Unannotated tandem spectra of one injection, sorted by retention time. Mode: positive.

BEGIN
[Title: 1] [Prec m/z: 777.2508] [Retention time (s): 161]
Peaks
149.053 = 7
163.057 = 3
177.060 = 7
181.085 = 4
191.070 = 3
209.084 = 63
210.081 = 7
227.090 = 100
228.094 = 12
229.101 = 10
336.113 = 2
346.328 = 2
371.128 = 5
435.868 = 3
END

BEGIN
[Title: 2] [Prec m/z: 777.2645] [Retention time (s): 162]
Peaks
149.061 = 4
163.066 = 3
177.057 = 6
181.091 = 4
181.132 = 2
191.073 = 4
209.082 = 60
210.087 = 10
227.090 = 100
228.096 = 8
229.101 = 3
325.112 = 3
353.129 = 4
END

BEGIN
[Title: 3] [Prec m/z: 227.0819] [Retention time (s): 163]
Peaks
77.038 = 26
79.054 = 14
81.030 = 5
81.069 = 11
91.053 = 23
93.070 = 39
95.049 = 6
99.101 = 4
103.053 = 20
105.066 = 5
121.065 = 100
122.066 = 6
131.049 = 10
149.059 = 46
150.060 = 4
159.042 = 10
177.054 = 9
END

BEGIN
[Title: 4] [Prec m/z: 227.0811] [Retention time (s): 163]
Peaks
77.039 = 21
79.057 = 8
81.039 = 4
81.069 = 8
91.054 = 29
92.062 = 5
93.069 = 44
95.088 = 6
103.054 = 15
104.060 = 10
105.047 = 6
105.071 = 6
107.051 = 6
121.064 = 100
122.070 = 12
131.050 = 9
149.061 = 29
150.059 = 16
159.044 = 4
177.057 = 7
END

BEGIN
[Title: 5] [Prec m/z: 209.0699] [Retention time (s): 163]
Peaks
77.037 = 31
79.053 = 10
81.069 = 9
91.054 = 48
93.071 = 46
95.049 = 6
103.054 = 24
105.045 = 5
105.073 = 5
107.057 = 6
117.068 = 5
120.062 = 7
121.064 = 100
122.067 = 8
131.050 = 11
149.058 = 39
END

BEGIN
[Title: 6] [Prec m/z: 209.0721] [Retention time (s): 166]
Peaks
77.040 = 19
79.054 = 15
81.032 = 6
81.072 = 8
91.055 = 35
92.056 = 16
93.069 = 61
94.085 = 5
95.049 = 6
103.053 = 25
105.069 = 9
107.050 = 6
115.054 = 6
121.065 = 100
122.069 = 7
123.074 = 6
131.050 = 15
149.060 = 34
END

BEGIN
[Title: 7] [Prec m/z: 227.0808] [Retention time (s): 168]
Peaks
77.038 = 14
78.037 = 3
79.053 = 9
81.033 = 5
81.069 = 11
82.072 = 3
83.012 = 5
91.054 = 24
92.058 = 4
93.069 = 36
103.054 = 20
105.069 = 10
107.053 = 6
109.068 = 4
119.045 = 5
121.065 = 100
122.070 = 6
131.051 = 11
135.079 = 4
149.061 = 37
150.062 = 6
159.047 = 7
167.062 = 3
177.053 = 8
END

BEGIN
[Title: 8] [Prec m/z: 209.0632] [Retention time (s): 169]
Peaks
77.037 = 28
78.051 = 6
79.053 = 11
81.076 = 11
91.057 = 32
93.072 = 26
103.055 = 34
104.061 = 9
105.070 = 12
107.052 = 5
109.065 = 11
121.065 = 100
131.050 = 10
133.073 = 11
149.061 = 31
END

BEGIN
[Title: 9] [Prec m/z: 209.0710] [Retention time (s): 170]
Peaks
77.038 = 28
79.054 = 12
81.029 = 6
81.069 = 5
85.032 = 6
91.053 = 48
92.058 = 4
93.069 = 40
94.075 = 4
95.008 = 5
95.085 = 5
103.055 = 27
105.069 = 12
107.050 = 7
120.067 = 8
121.063 = 100
122.069 = 8
131.048 = 7
133.067 = 9
135.096 = 5
149.059 = 33
150.059 = 6
159.045 = 6
161.072 = 5
163.067 = 4
END

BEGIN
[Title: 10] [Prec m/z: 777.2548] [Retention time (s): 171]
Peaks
121.061 = 2
149.063 = 3
163.060 = 3
177.054 = 6
181.088 = 2
182.072 = 2
191.068 = 2
209.081 = 62
210.085 = 9
211.088 = 4
227.091 = 100
228.095 = 14
229.102 = 3
325.109 = 3
371.126 = 2
END

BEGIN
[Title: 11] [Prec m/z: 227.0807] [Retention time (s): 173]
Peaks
77.039 = 22
79.054 = 9
81.035 = 5
81.069 = 10
91.056 = 25
93.071 = 35
94.072 = 4
103.056 = 17
105.074 = 7
107.049 = 13
109.065 = 4
121.065 = 100
122.068 = 15
131.050 = 10
135.079 = 5
147.046 = 4
149.059 = 40
150.064 = 7
151.112 = 4
159.042 = 6
END

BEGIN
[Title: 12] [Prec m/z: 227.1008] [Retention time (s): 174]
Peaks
77.038 = 19
79.052 = 8
81.036 = 3
81.070 = 17
91.053 = 31
93.070 = 35
94.073 = 3
95.079 = 3
99.043 = 5
103.053 = 25
104.084 = 4
105.071 = 8
107.051 = 4
109.064 = 4
121.064 = 100
122.068 = 10
131.047 = 17
133.068 = 4
147.044 = 7
149.060 = 37
150.065 = 10
159.050 = 11
163.069 = 3
177.055 = 5
END

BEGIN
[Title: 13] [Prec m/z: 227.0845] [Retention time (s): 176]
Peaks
77.040 = 27
79.052 = 6
81.033 = 8
81.068 = 16
91.053 = 33
91.085 = 4
93.070 = 38
95.050 = 3
103.053 = 22
105.069 = 4
109.070 = 4
119.044 = 7
121.064 = 100
122.069 = 9
131.049 = 11
147.043 = 5
149.060 = 38
150.066 = 4
159.044 = 6
177.051 = 6
END

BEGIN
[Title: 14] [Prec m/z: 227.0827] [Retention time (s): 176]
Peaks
71.014 = 4
77.037 = 22
79.054 = 9
81.031 = 8
81.071 = 12
82.034 = 3
83.011 = 6
91.056 = 33
93.071 = 40
95.081 = 3
103.055 = 24
105.040 = 5
105.071 = 6
107.050 = 11
114.968 = 4
119.045 = 3
119.084 = 5
121.065 = 100
122.066 = 18
131.048 = 16
132.048 = 4
133.068 = 4
149.059 = 51
149.112 = 3
150.061 = 8
159.041 = 7
159.072 = 4
END

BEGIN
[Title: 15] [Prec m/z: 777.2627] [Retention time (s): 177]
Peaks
149.060 = 6
163.058 = 3
177.052 = 6
181.085 = 2
191.070 = 4
209.082 = 79
210.086 = 10
211.099 = 2
227.091 = 100
228.093 = 11
229.098 = 3
325.113 = 2
353.141 = 3
371.130 = 2
429.306 = 2
END

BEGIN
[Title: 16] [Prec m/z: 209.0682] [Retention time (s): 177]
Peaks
71.033 = 9
77.037 = 31
79.053 = 24
81.034 = 10
81.070 = 14
91.054 = 49
93.070 = 55
103.056 = 31
104.065 = 7
105.038 = 6
105.067 = 8
106.046 = 6
107.048 = 7
119.048 = 6
121.064 = 100
122.068 = 12
131.049 = 12
147.048 = 9
149.058 = 42
159.047 = 5
177.054 = 7
END

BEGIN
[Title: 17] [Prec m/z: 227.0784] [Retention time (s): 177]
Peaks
77.038 = 14
79.056 = 5
81.034 = 5
81.069 = 12
91.053 = 16
92.059 = 8
93.070 = 36
94.071 = 3
103.054 = 12
107.047 = 5
121.064 = 100
122.070 = 6
128.953 = 3
131.048 = 14
135.078 = 4
149.058 = 33
149.146 = 3
150.064 = 3
158.020 = 3
159.040 = 7
163.078 = 3
177.064 = 5
END

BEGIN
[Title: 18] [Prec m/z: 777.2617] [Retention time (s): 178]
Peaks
149.060 = 4
163.064 = 2
177.052 = 6
181.085 = 3
191.071 = 5
209.080 = 65
210.084 = 8
227.091 = 100
228.093 = 11
229.099 = 2
289.090 = 1
320.233 = 2
325.111 = 2
389.145 = 2
END

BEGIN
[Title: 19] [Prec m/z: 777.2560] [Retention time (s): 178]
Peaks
149.055 = 6
163.061 = 2
177.057 = 5
181.086 = 3
191.068 = 5
195.065 = 2
209.080 = 75
210.081 = 7
212.117 = 2
227.091 = 100
227.270 = 2
228.095 = 14
229.102 = 3
325.108 = 3
353.137 = 2
357.176 = 2
371.132 = 2
371.185 = 2
END

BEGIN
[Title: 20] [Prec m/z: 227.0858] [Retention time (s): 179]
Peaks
77.038 = 20
79.055 = 7
81.033 = 4
81.071 = 15
83.065 = 4
91.054 = 28
92.058 = 4
93.070 = 37
103.053 = 23
105.043 = 4
105.069 = 10
107.052 = 4
119.048 = 6
121.064 = 100
122.070 = 13
131.049 = 14
132.056 = 3
133.064 = 5
134.041 = 3
135.075 = 4
147.043 = 4
149.059 = 40
149.113 = 3
150.061 = 8
159.045 = 8
177.054 = 4
END

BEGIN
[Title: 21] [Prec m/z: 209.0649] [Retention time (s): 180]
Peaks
71.010 = 6
77.038 = 35
79.054 = 12
81.068 = 16
91.055 = 44
93.071 = 36
103.054 = 44
104.057 = 5
105.069 = 10
107.048 = 5
121.064 = 100
122.069 = 13
131.050 = 11
148.050 = 5
149.061 = 34
END

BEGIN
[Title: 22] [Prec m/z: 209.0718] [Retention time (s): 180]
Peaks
77.038 = 29
79.055 = 9
81.068 = 14
91.055 = 42
92.056 = 5
93.071 = 33
95.047 = 10
103.054 = 29
104.073 = 6
107.051 = 8
109.061 = 6
121.065 = 100
121.116 = 6
122.069 = 9
131.050 = 8
149.059 = 28
150.065 = 5
159.044 = 8
161.060 = 6
END

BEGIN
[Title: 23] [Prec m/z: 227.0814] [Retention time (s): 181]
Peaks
71.015 = 4
77.037 = 18
79.051 = 5
81.033 = 5
81.070 = 10
91.053 = 25
92.058 = 4
93.071 = 47
94.072 = 4
99.008 = 4
103.056 = 17
103.125 = 3
105.073 = 10
107.049 = 6
111.043 = 6
121.066 = 100
122.068 = 10
131.049 = 11
132.068 = 5
135.083 = 4
149.059 = 46
150.061 = 7
159.047 = 8
177.047 = 5
END

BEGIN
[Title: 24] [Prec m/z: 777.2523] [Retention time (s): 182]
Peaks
149.061 = 7
163.055 = 2
177.052 = 7
181.086 = 7
191.068 = 5
209.080 = 74
210.085 = 8
211.086 = 2
227.091 = 100
228.094 = 17
229.086 = 2
325.120 = 3
353.129 = 1
371.129 = 4
389.156 = 1
390.220 = 2
END

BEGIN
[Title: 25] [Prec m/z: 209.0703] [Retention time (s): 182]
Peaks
67.058 = 5
69.031 = 4
71.008 = 4
77.038 = 22
79.056 = 9
81.076 = 14
91.056 = 32
92.056 = 6
93.070 = 41
94.075 = 5
103.054 = 27
105.044 = 4
105.067 = 7
109.065 = 6
121.065 = 100
122.069 = 8
131.051 = 13
133.024 = 4
149.059 = 33
150.060 = 10
177.049 = 6
END

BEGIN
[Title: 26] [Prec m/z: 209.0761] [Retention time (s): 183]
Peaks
65.040 = 5
71.026 = 5
77.038 = 25
79.054 = 6
81.032 = 8
81.069 = 15
91.054 = 44
92.063 = 6
93.071 = 39
95.048 = 6
103.055 = 23
105.069 = 7
107.058 = 8
121.065 = 100
122.070 = 7
131.052 = 21
139.068 = 4
149.060 = 34
149.099 = 6
159.055 = 6
END

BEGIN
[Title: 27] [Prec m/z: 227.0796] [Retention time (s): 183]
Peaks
71.012 = 3
77.038 = 23
79.055 = 5
81.033 = 7
81.071 = 14
91.054 = 32
93.071 = 32
94.075 = 4
95.099 = 2
103.054 = 13
105.048 = 5
107.049 = 6
109.029 = 4
109.062 = 4
121.065 = 100
122.065 = 6
122.106 = 2
131.049 = 7
149.060 = 48
150.067 = 6
159.046 = 5
163.076 = 3
164.962 = 3
177.055 = 4
END

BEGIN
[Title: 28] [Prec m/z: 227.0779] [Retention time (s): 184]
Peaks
67.049 = 3
77.038 = 16
79.054 = 7
81.034 = 6
81.072 = 12
91.053 = 26
92.059 = 6
93.044 = 3
93.070 = 29
94.071 = 6
103.054 = 19
104.059 = 3
107.049 = 5
109.065 = 4
119.052 = 4
121.065 = 100
122.068 = 8
131.050 = 11
137.098 = 2
147.042 = 3
149.060 = 36
161.062 = 3
177.059 = 3
END

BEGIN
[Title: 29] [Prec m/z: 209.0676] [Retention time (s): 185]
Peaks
65.039 = 7
77.039 = 39
79.052 = 15
81.030 = 10
81.068 = 12
91.054 = 63
93.069 = 43
103.054 = 38
105.040 = 6
105.073 = 7
121.022 = 5
121.063 = 100
122.070 = 11
131.047 = 16
148.039 = 5
149.058 = 51
150.063 = 11
156.134 = 6
159.046 = 7
END

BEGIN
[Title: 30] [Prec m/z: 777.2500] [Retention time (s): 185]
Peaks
149.059 = 3
149.113 = 1
163.061 = 1
177.054 = 5
181.088 = 4
191.073 = 1
193.103 = 1
207.142 = 1
209.080 = 64
210.085 = 6
227.092 = 100
228.099 = 10
229.102 = 3
325.125 = 2
354.125 = 1
371.204 = 1
387.278 = 1
389.129 = 1
390.187 = 1
599.177 = 1
END

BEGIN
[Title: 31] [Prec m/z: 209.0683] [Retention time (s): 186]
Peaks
77.037 = 22
79.053 = 12
81.032 = 9
81.070 = 9
91.055 = 43
92.058 = 7
93.071 = 42
103.053 = 28
105.047 = 6
107.084 = 6
119.044 = 5
121.065 = 100
122.065 = 8
131.049 = 14
135.082 = 6
149.059 = 51
175.038 = 5
END

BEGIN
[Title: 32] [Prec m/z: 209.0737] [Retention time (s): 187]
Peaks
65.046 = 5
77.037 = 44
79.053 = 16
81.030 = 11
81.070 = 11
91.058 = 23
92.055 = 4
93.071 = 49
103.055 = 17
105.042 = 8
105.069 = 11
107.048 = 8
111.074 = 5
121.064 = 100
122.069 = 7
131.050 = 12
135.082 = 5
149.058 = 49
159.043 = 7
177.060 = 6
END

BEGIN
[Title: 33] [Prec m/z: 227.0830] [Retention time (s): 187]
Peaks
77.038 = 24
79.054 = 17
81.070 = 5
91.056 = 19
93.069 = 44
95.051 = 3
103.054 = 16
105.067 = 7
107.048 = 5
109.067 = 4
119.049 = 4
121.065 = 100
122.071 = 8
131.051 = 8
133.081 = 4
147.063 = 6
149.059 = 55
150.071 = 5
159.051 = 3
177.056 = 4
END

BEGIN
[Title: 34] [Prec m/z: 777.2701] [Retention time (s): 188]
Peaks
121.061 = 1
145.053 = 1
149.058 = 8
177.053 = 6
181.088 = 2
182.102 = 1
191.072 = 5
209.081 = 83
210.083 = 8
211.084 = 2
212.119 = 2
227.092 = 100
227.228 = 1
228.094 = 15
229.100 = 3
325.114 = 3
371.139 = 3
389.154 = 2
504.067 = 1
END

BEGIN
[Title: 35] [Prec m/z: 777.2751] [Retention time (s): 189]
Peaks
149.059 = 6
163.062 = 3
177.054 = 8
179.061 = 2
181.083 = 5
191.073 = 4
192.108 = 1
195.069 = 1
209.082 = 88
209.185 = 2
210.084 = 12
211.091 = 4
226.171 = 1
227.091 = 100
228.098 = 14
229.105 = 3
325.117 = 2
371.134 = 5
372.149 = 2
373.149 = 2
389.153 = 1
389.193 = 2
END

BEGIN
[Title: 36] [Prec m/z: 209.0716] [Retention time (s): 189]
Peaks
71.013 = 5
77.039 = 39
78.043 = 8
79.054 = 12
81.033 = 11
81.072 = 21
91.055 = 51
92.055 = 5
93.072 = 36
103.055 = 24
105.042 = 9
105.070 = 8
121.065 = 100
122.069 = 9
131.050 = 12
139.084 = 5
147.044 = 5
149.059 = 41
159.048 = 7
160.041 = 5
END

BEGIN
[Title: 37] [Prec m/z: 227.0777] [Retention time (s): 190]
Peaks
67.053 = 3
71.012 = 3
77.036 = 19
79.053 = 6
81.033 = 5
81.070 = 16
91.055 = 25
93.069 = 25
94.073 = 3
95.046 = 4
103.055 = 15
105.041 = 3
105.068 = 5
105.935 = 2
107.049 = 5
109.063 = 5
119.051 = 5
120.059 = 3
121.065 = 100
122.069 = 6
131.049 = 9
132.061 = 4
147.042 = 4
148.046 = 3
149.061 = 38
150.060 = 5
159.053 = 3
177.057 = 4
END

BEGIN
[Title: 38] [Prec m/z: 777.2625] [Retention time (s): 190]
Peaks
127.038 = 1
149.061 = 4
149.104 = 1
163.062 = 1
177.055 = 8
181.082 = 5
191.071 = 3
195.068 = 1
209.081 = 75
210.084 = 8
211.092 = 2
227.091 = 100
228.095 = 11
229.100 = 2
229.150 = 1
325.133 = 2
353.128 = 1
371.134 = 3
390.059 = 1
END

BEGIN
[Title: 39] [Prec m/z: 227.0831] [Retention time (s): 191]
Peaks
77.039 = 21
78.045 = 2
79.053 = 8
81.068 = 9
82.036 = 3
91.055 = 19
92.059 = 3
93.070 = 33
94.073 = 4
103.054 = 21
105.071 = 3
107.050 = 7
109.067 = 3
119.047 = 2
121.064 = 100
122.066 = 8
131.049 = 12
139.057 = 2
149.059 = 28
150.062 = 4
159.047 = 7
176.061 = 3
177.054 = 4
208.206 = 3
END

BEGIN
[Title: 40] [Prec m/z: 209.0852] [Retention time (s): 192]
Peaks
77.038 = 29
78.042 = 6
79.052 = 19
81.070 = 13
91.053 = 35
92.057 = 4
93.070 = 36
93.100 = 5
95.053 = 4
103.055 = 29
107.048 = 5
109.067 = 8
119.067 = 7
121.065 = 100
122.065 = 10
131.049 = 13
132.057 = 4
138.036 = 4
148.051 = 5
149.059 = 37
159.044 = 6
191.072 = 5
END

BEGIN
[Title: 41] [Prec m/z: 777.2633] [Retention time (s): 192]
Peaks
121.063 = 1
145.048 = 1
149.062 = 6
163.065 = 1
177.056 = 4
181.084 = 7
182.097 = 1
191.070 = 4
209.081 = 77
209.206 = 1
210.085 = 8
211.089 = 2
227.092 = 100
228.095 = 15
229.102 = 2
325.112 = 3
353.122 = 2
371.135 = 2
373.147 = 1
389.151 = 1
END

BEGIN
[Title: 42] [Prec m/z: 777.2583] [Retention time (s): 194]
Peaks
149.058 = 5
163.058 = 3
177.055 = 6
181.086 = 7
182.092 = 1
191.067 = 3
209.081 = 67
210.083 = 6
227.091 = 100
227.191 = 2
228.093 = 11
229.102 = 6
325.115 = 2
326.101 = 1
353.121 = 1
371.128 = 2
END

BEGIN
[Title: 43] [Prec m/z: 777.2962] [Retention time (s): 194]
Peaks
149.060 = 6
163.060 = 2
177.053 = 7
181.085 = 4
191.069 = 3
192.083 = 2
195.064 = 2
209.079 = 88
210.083 = 10
211.090 = 4
227.092 = 100
227.226 = 2
228.096 = 12
229.105 = 4
289.077 = 1
325.118 = 4
353.116 = 2
357.164 = 1
371.137 = 3
389.119 = 1
END

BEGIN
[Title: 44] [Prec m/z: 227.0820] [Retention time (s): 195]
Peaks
67.048 = 2
68.997 = 2
77.040 = 15
79.054 = 10
81.034 = 3
81.070 = 9
91.054 = 23
93.070 = 29
94.074 = 2
103.054 = 19
105.069 = 8
107.050 = 7
109.060 = 2
119.050 = 4
121.065 = 100
122.069 = 9
131.048 = 13
149.059 = 33
150.058 = 2
159.045 = 4
163.080 = 3
177.059 = 3
191.068 = 3
END

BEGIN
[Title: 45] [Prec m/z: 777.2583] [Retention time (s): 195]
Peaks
121.058 = 1
145.051 = 1
149.058 = 3
150.064 = 1
163.057 = 2
177.054 = 5
178.055 = 1
181.087 = 5
191.070 = 5
191.141 = 1
193.077 = 2
195.063 = 1
209.080 = 74
210.082 = 7
211.094 = 1
227.091 = 100
228.097 = 10
228.222 = 1
229.119 = 1
325.119 = 2
353.120 = 2
371.142 = 3
389.152 = 1
END

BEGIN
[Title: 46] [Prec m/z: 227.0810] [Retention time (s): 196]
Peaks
65.035 = 2
77.037 = 14
78.042 = 2
79.054 = 12
80.060 = 4
81.033 = 4
81.069 = 9
91.054 = 23
93.070 = 23
94.073 = 5
103.054 = 21
104.056 = 6
105.043 = 2
105.073 = 2
106.069 = 3
107.047 = 7
109.063 = 4
117.062 = 2
121.065 = 100
122.066 = 9
131.053 = 8
133.078 = 2
147.053 = 2
149.058 = 42
150.068 = 6
159.042 = 7
177.058 = 4
191.076 = 2
END

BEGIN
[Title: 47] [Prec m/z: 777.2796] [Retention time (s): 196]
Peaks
121.074 = 1
145.050 = 1
149.060 = 6
159.046 = 1
163.062 = 2
177.054 = 9
181.085 = 6
191.071 = 2
195.066 = 1
209.080 = 82
210.086 = 7
211.091 = 2
227.092 = 100
228.097 = 10
229.102 = 3
302.940 = 1
313.996 = 1
325.119 = 4
371.129 = 3
372.138 = 1
389.156 = 1
END

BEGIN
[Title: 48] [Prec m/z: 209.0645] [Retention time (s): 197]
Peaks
77.037 = 36
79.053 = 14
80.113 = 4
81.034 = 6
81.069 = 21
91.055 = 35
91.103 = 4
93.070 = 39
94.071 = 7
103.054 = 25
105.070 = 10
120.059 = 8
121.064 = 100
122.074 = 5
131.050 = 16
149.060 = 44
150.063 = 4
159.041 = 6
163.079 = 4
END

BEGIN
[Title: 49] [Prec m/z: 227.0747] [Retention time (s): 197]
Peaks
77.038 = 20
79.053 = 5
80.057 = 2
81.033 = 5
81.070 = 9
91.053 = 25
93.069 = 25
94.074 = 4
95.043 = 2
103.057 = 11
105.044 = 4
105.070 = 6
107.051 = 4
119.052 = 4
121.065 = 100
122.067 = 8
131.049 = 9
132.049 = 3
134.036 = 2
135.081 = 4
143.031 = 3
149.061 = 37
150.066 = 5
159.044 = 6
177.054 = 4
191.064 = 2
END

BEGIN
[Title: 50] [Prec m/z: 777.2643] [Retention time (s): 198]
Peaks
121.065 = 1
145.050 = 1
149.058 = 5
163.061 = 4
177.057 = 6
181.084 = 6
191.071 = 4
209.082 = 71
209.194 = 1
210.087 = 10
227.092 = 100
227.273 = 1
228.095 = 18
229.095 = 3
325.115 = 5
326.124 = 2
353.116 = 1
371.141 = 1
389.143 = 2
END

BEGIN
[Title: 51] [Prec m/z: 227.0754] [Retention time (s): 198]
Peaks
73.960 = 2
77.038 = 17
79.053 = 9
81.032 = 4
81.070 = 15
91.054 = 20
92.060 = 3
93.070 = 36
97.037 = 2
99.009 = 6
103.055 = 17
104.061 = 2
105.071 = 6
107.046 = 5
109.063 = 6
111.047 = 2
119.047 = 4
120.057 = 2
121.064 = 100
122.069 = 13
131.047 = 12
133.030 = 2
133.068 = 3
149.061 = 39
150.061 = 6
159.042 = 6
177.056 = 5
END

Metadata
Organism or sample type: Eremophila clavata
Mass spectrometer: micrOTOF-Q II
Setting: eremean
Material: leaf extract
Phylogenetic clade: h3
Study: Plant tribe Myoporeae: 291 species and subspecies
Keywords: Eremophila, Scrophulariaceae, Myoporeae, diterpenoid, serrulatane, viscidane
